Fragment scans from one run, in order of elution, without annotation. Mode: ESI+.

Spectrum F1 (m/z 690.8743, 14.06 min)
157.014 = 16
166.824 = 9
167.159 = 4
185.082 = 22
250.236 = 4
259.156 = 9
425.217 = 9
482.460 = 7
500.470 = 100
501.474 = 36
502.477 = 6
514.486 = 7
672.508 = 6

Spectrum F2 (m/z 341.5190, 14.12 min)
153.165 = 10
155.108 = 23
157.123 = 11
161.133 = 12
163.149 = 10
165.128 = 8
169.123 = 7
179.144 = 22
183.139 = 16
193.160 = 14
194.154 = 11
197.155 = 31
211.171 = 17
239.202 = 8
245.228 = 30
261.186 = 12
263.239 = 100
264.242 = 19
271.228 = 71
273.223 = 11
277.218 = 26
279.234 = 7
281.249 = 29
287.224 = 8
289.218 = 11
291.234 = 77
292.237 = 16
293.249 = 8
295.229 = 13
307.229 = 18
309.244 = 60
310.248 = 8
327.255 = 49
328.258 = 9
329.271 = 18
339.195 = 8

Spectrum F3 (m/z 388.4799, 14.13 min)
157.123 = 11
161.082 = 19
171.139 = 18
181.160 = 10
187.134 = 8
197.155 = 8
201.150 = 10
213.186 = 39
231.197 = 12
245.228 = 8
255.197 = 8
261.223 = 11
263.239 = 32
289.218 = 10
291.234 = 14
293.211 = 8
293.249 = 96
294.253 = 16
295.265 = 10
303.234 = 8
307.229 = 26
309.208 = 34
321.244 = 25
323.224 = 39
323.260 = 26
325.239 = 14
327.219 = 9
337.276 = 13
339.255 = 100
340.258 = 20
341.234 = 28
355.286 = 11
359.245 = 41
360.248 = 9
371.281 = 19
373.261 = 17

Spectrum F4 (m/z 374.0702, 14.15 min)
275.202 = 10
291.234 = 5
293.213 = 86
294.216 = 16
311.224 = 100
312.227 = 21
323.260 = 7
325.239 = 81
326.243 = 16
339.255 = 6

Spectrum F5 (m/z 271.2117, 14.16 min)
176.970 = 37
203.181 = 78
221.191 = 39
257.213 = 36
269.210 = 100

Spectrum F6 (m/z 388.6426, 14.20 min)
231.161 = 3
271.207 = 4
289.218 = 10
293.249 = 17
294.253 = 4
307.229 = 42
308.232 = 8
321.244 = 6
325.239 = 3
339.255 = 100
340.258 = 23
341.234 = 3
357.266 = 5
366.324 = 3
371.281 = 10

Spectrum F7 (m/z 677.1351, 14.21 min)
166.824 = 8
167.159 = 3
250.236 = 4
482.459 = 6
500.470 = 100
501.474 = 35
502.477 = 6
658.492 = 9
659.496 = 3

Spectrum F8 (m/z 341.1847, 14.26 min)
176.970 = 23
261.186 = 23
291.234 = 100
292.237 = 20
309.244 = 37

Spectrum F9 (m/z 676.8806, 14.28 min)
166.824 = 8
167.159 = 3
250.236 = 5
482.460 = 6
500.470 = 100
501.474 = 36
502.477 = 6
658.492 = 9
659.496 = 4

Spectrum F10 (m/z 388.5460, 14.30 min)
157.123 = 5
165.128 = 3
171.139 = 8
183.139 = 4
185.118 = 5
197.155 = 15
199.170 = 3
203.129 = 23
211.171 = 10
243.212 = 13
245.176 = 4
245.228 = 7
261.223 = 25
262.226 = 4
263.239 = 16
279.233 = 3
289.218 = 7
293.249 = 100
294.253 = 23
295.265 = 15
307.229 = 18
308.232 = 4
311.260 = 3
321.244 = 9
325.239 = 8
337.276 = 3
339.255 = 56
340.258 = 13
341.234 = 4
371.281 = 13
372.285 = 4
386.298 = 15

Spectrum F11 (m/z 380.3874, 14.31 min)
177.113 = 5
195.124 = 100
196.127 = 12
203.129 = 3
293.249 = 18
363.313 = 6

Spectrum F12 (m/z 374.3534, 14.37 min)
187.146 = 5
275.202 = 7
293.213 = 35
294.216 = 7
311.224 = 100
312.227 = 19
322.297 = 6
325.239 = 51
326.243 = 10
327.253 = 7
366.324 = 13
372.282 = 7

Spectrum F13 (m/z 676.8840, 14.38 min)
166.824 = 9
167.159 = 3
250.236 = 5
311.224 = 4
482.459 = 5
500.470 = 100
501.474 = 35
502.477 = 6
658.492 = 9
659.496 = 4

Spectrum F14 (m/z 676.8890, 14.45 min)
166.824 = 8
167.159 = 3
250.236 = 5
482.460 = 6
500.470 = 100
501.474 = 35
502.477 = 6
658.492 = 10
659.496 = 4

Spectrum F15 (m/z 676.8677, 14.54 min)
166.824 = 8
167.159 = 3
250.236 = 4
482.459 = 5
500.470 = 100
501.474 = 35
502.477 = 5
658.493 = 10
659.496 = 4

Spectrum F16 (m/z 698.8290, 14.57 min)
176.970 = 16
232.830 = 100
233.165 = 42
349.244 = 29
691.791 = 23

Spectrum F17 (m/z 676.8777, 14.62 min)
166.824 = 8
167.159 = 3
250.236 = 4
388.308 = 4
402.324 = 9
482.459 = 6
500.470 = 100
501.474 = 35
502.477 = 5
658.492 = 9
659.496 = 4

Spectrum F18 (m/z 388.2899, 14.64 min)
176.093 = 4
289.218 = 7
305.249 = 4
307.229 = 79
308.232 = 17
321.245 = 3
325.239 = 100
326.243 = 18
337.276 = 11
339.255 = 78
340.258 = 17
371.281 = 3

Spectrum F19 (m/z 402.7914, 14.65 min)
201.150 = 6
217.145 = 3
285.223 = 3
303.234 = 10
307.265 = 15
308.268 = 3
321.244 = 44
322.248 = 11
325.276 = 3
335.260 = 6
337.276 = 5
339.255 = 5
353.271 = 100
354.274 = 25
355.250 = 5
385.297 = 12
386.301 = 3

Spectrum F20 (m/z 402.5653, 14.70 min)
171.139 = 5
179.144 = 4
197.155 = 5
201.150 = 5
211.171 = 10
225.186 = 4
231.161 = 4
245.176 = 4
257.228 = 5
269.213 = 6
275.239 = 12
277.254 = 13
278.258 = 4
287.202 = 4
295.229 = 4
298.349 = 17
303.234 = 14
307.265 = 80
308.268 = 21
309.281 = 15
321.244 = 50
322.248 = 12
325.276 = 5
335.260 = 10
337.276 = 9
339.255 = 9
351.291 = 4
353.271 = 100
354.274 = 22
355.250 = 4
369.302 = 7
385.297 = 19
386.301 = 4
393.300 = 5

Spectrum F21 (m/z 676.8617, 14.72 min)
166.824 = 9
167.159 = 3
250.236 = 4
482.459 = 7
500.470 = 100
501.474 = 35
502.477 = 6
658.492 = 8
659.496 = 3

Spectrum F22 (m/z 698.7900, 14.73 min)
176.970 = 31
232.830 = 100
233.165 = 45
349.244 = 31
696.405 = 50

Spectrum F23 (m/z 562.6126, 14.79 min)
161.100 = 3
235.101 = 8
265.112 = 10
298.349 = 6
299.260 = 3
309.139 = 10
353.165 = 3
365.201 = 100
366.199 = 4
366.205 = 17
367.198 = 3
415.045 = 3
430.250 = 6
527.292 = 13
528.293 = 3

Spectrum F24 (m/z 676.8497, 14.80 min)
166.824 = 9
167.159 = 3
250.236 = 4
365.201 = 20
482.460 = 7
500.470 = 100
501.474 = 33
502.477 = 5
658.492 = 9
659.496 = 4

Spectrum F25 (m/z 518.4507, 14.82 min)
205.127 = 4
233.122 = 8
265.112 = 16
309.139 = 10
321.175 = 100
322.178 = 18
327.255 = 3
353.165 = 4
355.286 = 5
483.265 = 12

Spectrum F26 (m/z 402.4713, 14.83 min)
176.970 = 5
211.171 = 11
213.150 = 10
217.145 = 7
225.186 = 6
231.160 = 6
233.122 = 13
241.218 = 10
265.112 = 21
275.239 = 7
277.254 = 5
295.228 = 5
303.234 = 14
307.265 = 44
308.268 = 10
309.281 = 6
321.175 = 100
321.244 = 28
322.248 = 5
335.260 = 8
339.255 = 32
340.258 = 6
351.292 = 4
353.271 = 51
354.274 = 12
385.297 = 9
400.314 = 5

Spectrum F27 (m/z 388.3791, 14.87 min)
289.218 = 10
307.229 = 35
308.232 = 7
325.239 = 100
326.243 = 21
337.276 = 4
339.255 = 57
340.258 = 14

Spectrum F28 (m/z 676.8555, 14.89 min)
166.824 = 9
167.159 = 3
250.236 = 4
289.218 = 4
339.255 = 23
407.279 = 3
423.274 = 3
482.459 = 8
500.470 = 100
501.474 = 34
502.477 = 6
658.492 = 9
659.496 = 4

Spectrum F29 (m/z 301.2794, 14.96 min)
149.133 = 4
173.133 = 7
176.970 = 4
191.181 = 38
192.184 = 6
201.165 = 29
202.168 = 6
209.191 = 42
210.195 = 7
219.176 = 9
231.212 = 4
237.186 = 13
241.218 = 10
255.197 = 6
269.213 = 16
287.223 = 100
288.227 = 18
299.260 = 7
299.352 = 22

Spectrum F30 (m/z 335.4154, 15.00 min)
151.097 = 91
176.970 = 23
303.234 = 100
304.237 = 20
319.286 = 31
333.242 = 20

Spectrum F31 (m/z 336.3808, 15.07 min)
151.097 = 100
152.101 = 5
257.249 = 11
303.234 = 19
304.237 = 4
319.286 = 76
320.290 = 16

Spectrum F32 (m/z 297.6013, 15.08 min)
149.174 = 4
151.097 = 100
257.249 = 22

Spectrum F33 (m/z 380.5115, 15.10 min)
177.113 = 9
195.124 = 31
257.249 = 8
363.313 = 100
364.316 = 24

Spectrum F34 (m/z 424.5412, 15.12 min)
177.113 = 8
221.140 = 3
239.150 = 21
257.249 = 10
301.276 = 6
319.286 = 10
336.313 = 36
341.268 = 12
380.339 = 20
407.339 = 100
408.342 = 26
422.298 = 7

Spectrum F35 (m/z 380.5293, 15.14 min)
151.097 = 3
177.113 = 16
195.124 = 36
196.127 = 5
240.154 = 3
257.249 = 7
319.265 = 6
319.286 = 38
336.313 = 21
341.268 = 20
363.313 = 100
364.316 = 27

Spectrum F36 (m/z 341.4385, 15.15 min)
176.970 = 18
177.113 = 24
195.124 = 37
245.228 = 16
291.234 = 19
319.286 = 18
336.313 = 100

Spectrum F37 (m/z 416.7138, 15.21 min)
173.118 = 3
176.970 = 3
245.228 = 6
263.239 = 20
281.249 = 5
296.268 = 8
309.244 = 4
315.255 = 12
317.249 = 11
319.265 = 4
319.286 = 4
321.281 = 15
323.296 = 4
335.260 = 49
336.263 = 11
339.292 = 4
349.275 = 8
350.276 = 3
351.292 = 5
353.271 = 7
367.286 = 100
368.290 = 26
369.266 = 11
369.302 = 4
371.281 = 3
383.318 = 8
396.283 = 4
399.313 = 12
400.316 = 5
415.045 = 17

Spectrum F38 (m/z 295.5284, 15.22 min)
149.133 = 26
161.133 = 38
163.149 = 24
175.149 = 38
176.970 = 18
189.165 = 24
219.212 = 18
245.228 = 100
246.231 = 21
263.238 = 56

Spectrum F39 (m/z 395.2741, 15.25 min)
176.970 = 5
195.124 = 10
377.328 = 8
393.263 = 19
393.300 = 13
395.279 = 100

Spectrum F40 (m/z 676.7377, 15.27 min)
166.824 = 9
176.970 = 4
250.236 = 4
396.283 = 3
466.465 = 5
482.460 = 6
484.475 = 46
485.479 = 17
486.482 = 3
500.470 = 100
501.474 = 30
502.476 = 5
656.513 = 3
658.493 = 9
659.496 = 3
674.524 = 8

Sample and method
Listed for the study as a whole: Synechococcus, environmental samples
MS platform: solariX
Preparation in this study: Solid-phase extraction of DOM (PPL), LC-MS/MS in positive mode on a solariX instrument.
Material: marine dissolved organic matter extract
Method: positive mode MS2, solariX
Title: DOM Interlab-LCMS 2021- Lab 023
